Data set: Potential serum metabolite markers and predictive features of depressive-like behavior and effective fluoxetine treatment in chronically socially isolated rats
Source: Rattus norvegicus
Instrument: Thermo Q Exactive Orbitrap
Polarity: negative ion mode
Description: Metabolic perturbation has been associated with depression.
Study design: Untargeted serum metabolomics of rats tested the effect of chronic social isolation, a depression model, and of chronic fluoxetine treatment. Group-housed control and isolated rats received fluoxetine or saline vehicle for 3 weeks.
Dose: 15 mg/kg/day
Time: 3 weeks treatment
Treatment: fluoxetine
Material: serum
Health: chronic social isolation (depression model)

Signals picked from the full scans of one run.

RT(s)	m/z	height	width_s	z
613	129.021	1.6e5	29	-
613	116.037	5.8e4	55	-
616	342.083	4.3e5	13	-
616	315.093	3.2e5	16	-
616	86.000	2.5e5	23	-
616	187.943	2.4e5	16	-
616	136.864	1.8e5	32	-
616	117.057	1.8e5	213	-
616	232.931	1.6e5	16	-
616	144.031	1.2e5	29	-
616	115.005	1.1e5	26	-
616	229.937	8.8e4	13	-
616	104.955	8.4e4	16	-
616	186.935	6.3e4	13	-
616	233.930	5.7e4	13	-
616	159.031	4.5e4	20	-
616	340.960	4.3e4	13	-
616	142.052	3.4e4	53	-
616	203.937	3.3e4	13	-
616	166.016	3.1e4	16	-
616	82.946	2.6e4	23	-
619	187.862	1.9e5	13	-
619	108.903	1.5e5	32	-
619	189.859	1.2e5	16	-
619	140.987	8.7e4	16	-
619	144.068	7.1e4	101	-
619	141.869	7.0e4	16	-
619	96.010	6.9e4	20	-
619	156.068	6.7e4	10	-
619	156.848	4.2e4	13	-
619	89.036	3.6e4	49	-
619	148.045	1.9e4	16	-
622	61.988	5.2e5	13	-
622	89.022	5.0e5	36	-
622	193.816	4.4e5	10	-
622	155.875	2.2e5	16	-
622	259.816	1.9e5	10	-
622	118.905	1.7e5	19	-
622	89.047	1.5e5	29	-
622	157.873	1.1e5	16	-
622	110.900	8.5e4	35	-
622	83.025	7.5e4	23	-
622	157.013	6.7e4	20	-
622	146.083	6.1e4	16	-
622	342.957	4.1e4	13	-
622	253.056	2.8e4	36	-
622	224.050	2.2e4	16	-
622	110.026	2.1e4	46	-
626	190.929	2.4e5	16	-
626	98.950	1.7e5	10	-
626	174.908	1.7e5	16	-
626	130.052	1.4e5	16	-
626	89.016	8.1e4	53	-
626	176.906	7.0e4	13	-
626	221.013	7.0e4	13	-
626	192.929	4.0e4	46	-
626	278.124	3.3e4	16	-
629	132.068	2.8e5	13	-
629	243.968	1.5e5	10	-
629	138.032	3.0e4	33	-
632	129.057	4.3e5	27	-
632	89.015	6.4e4	17	-
632	309.023	5.2e4	23	-
632	303.083	2.2e4	20	-
636	120.929	2.7e5	23	-
636	286.853	2.3e5	20	-
636	456.774	1.4e5	17	-
636	288.851	1.4e5	17	-
636	128.998	7.4e4	13	-
636	145.951	5.5e4	20	-
636	84.970	5.0e4	13	-
636	204.890	3.7e4	17	-
636	162.958	3.5e4	23	-
636	392.984	2.9e4	17	-
636	104.044	2.6e4	53	-
636	470.875	2.4e4	13	-
639	759.670	5.1e5	13	1
639	468.801	4.4e5	13	-
639	804.648	3.9e5	13	-
639	758.671	3.9e5	13	-
639	384.839	3.8e5	13	-
639	884.612	3.7e5	13	-
639	60.976	3.1e5	13	-
639	370.815	2.9e5	17	-
639	538.737	2.5e5	17	-
639	886.611	2.4e5	13	-
639	300.878	2.4e5	13	-
639	424.870	2.3e5	17	-
639	340.908	2.2e5	13	-
639	454.776	2.2e5	17	-
639	843.631	1.9e5	13	-
639	372.812	1.7e5	17	-
639	508.831	1.7e5	13	-
639	540.735	1.5e5	17	-
639	364.869	1.3e5	20	-
639	622.699	1.3e5	17	-
639	592.793	1.2e5	13	-
639	624.697	1.2e5	17	-
639	562.782	1.1e5	13	-
639	256.947	1.1e5	20	-
639	790.622	9.8e4	13	-
639	706.661	9.3e4	13	-
639	426.868	9.2e4	13	-
639	394.859	9.0e4	13	-
639	676.754	8.2e4	13	-
639	202.893	7.8e4	17	-
639	616.754	7.7e4	17	-
639	142.976	7.5e4	17	-
639	594.791	7.3e4	13	-
639	792.621	7.0e4	13	-
639	708.659	6.8e4	13	-
639	132.963	6.6e4	17	-
639	235.926	6.4e4	43	-
639	478.821	6.4e4	13	-
639	74.222	6.1e4	13	-
639	510.829	5.1e4	13	-
639	678.753	4.4e4	13	-
639	342.906	4.3e4	13	-
639	542.734	3.6e4	13	-
639	366.868	3.4e4	17	-
639	127.016	3.2e4	53	-
639	386.914	3.1e4	17	-
639	111.021	3.0e4	53	-
639	112.017	2.1e4	43	-
639	258.945	1.9e4	13	-
642	280.908	1.3e5	20	-
642	218.992	1.1e5	27	-
642	448.831	1.1e5	20	-
642	532.792	9.5e4	20	-
642	196.947	7.9e4	20	-
642	128.976	6.8e4	17	-
642	170.971	6.8e4	17	-
642	128.950	6.3e4	13	-
642	89.014	5.6e4	27	-
642	534.790	3.4e4	13	-
642	125.037	3.2e4	33	-
642	618.754	2.6e4	17	-
646	618.277	7.8e4	10	2
649	71.014	3.3e5	20	-
649	245.114	2.0e5	10	-
649	263.097	1.2e5	10	-
649	95.977	9.0e4	10	-
652	187.073	9.0e4	10	-
652	159.078	7.5e4	10	-
652	758.912	7.1e4	10	2
652	290.065	6.9e4	16	-
652	755.326	4.5e4	13	-
652	263.017	3.0e4	16	-
652	114.935	1.5e4	20	-
652	101.935	1.3e4	20	-
652	127.041	1.0e4	13	-
652	121.006	9.5e3	16	-
655	115.053	2.4e5	13	-
655	196.075	1.0e5	20	-
655	250.130	9.0e4	13	-
655	185.094	5.6e4	13	-
655	173.083	1.6e4	16	-
655	273.145	1.4e4	16	-
655	209.056	1.3e4	16	-
655	77.016	1.3e4	13	-
655	123.010	9.5e3	20	-
655	68.014	8.9e3	16	-
655	162.021	8.5e3	13	-
655	221.067	6.9e3	13	-
659	89.023	3.6e5	62	-
659	132.068	3.1e5	13	-
659	697.812	3.0e5	13	-
659	149.046	2.7e5	20	-
659	190.929	1.4e5	23	-
659	133.015	9.8e4	16	-
659	289.973	7.0e4	16	-
659	146.940	7.0e4	23	-
659	290.088	5.0e4	16	-
659	244.968	4.9e4	16	-
659	131.047	4.4e4	20	-
659	93.010	4.1e4	36	-
659	155.953	3.6e4	16	-
659	175.026	2.4e4	16	-
659	378.241	2.3e4	20	-
659	122.001	1.6e4	20	-
659	120.040	1.5e4	16	-
659	167.046	1.2e4	13	-
662	269.088	5.1e5	20	1
662	243.968	5.1e5	23	-
662	89.022	4.2e5	59	-
662	129.057	4.2e5	98	-
662	116.930	2.5e5	36	-
662	215.033	1.9e5	13	-
662	132.869	1.8e5	13	-
662	231.932	1.7e5	20	-
662	89.021	1.7e5	26	-
662	201.039	1.4e5	20	-
662	247.043	1.3e5	16	-
662	134.866	1.2e5	19	-
662	99.927	9.7e4	23	-
662	155.875	7.5e4	16	-
662	89.002	7.0e4	16	-
662	121.031	6.6e4	59	-
662	171.948	6.2e4	20	-
662	136.864	4.6e4	13	-
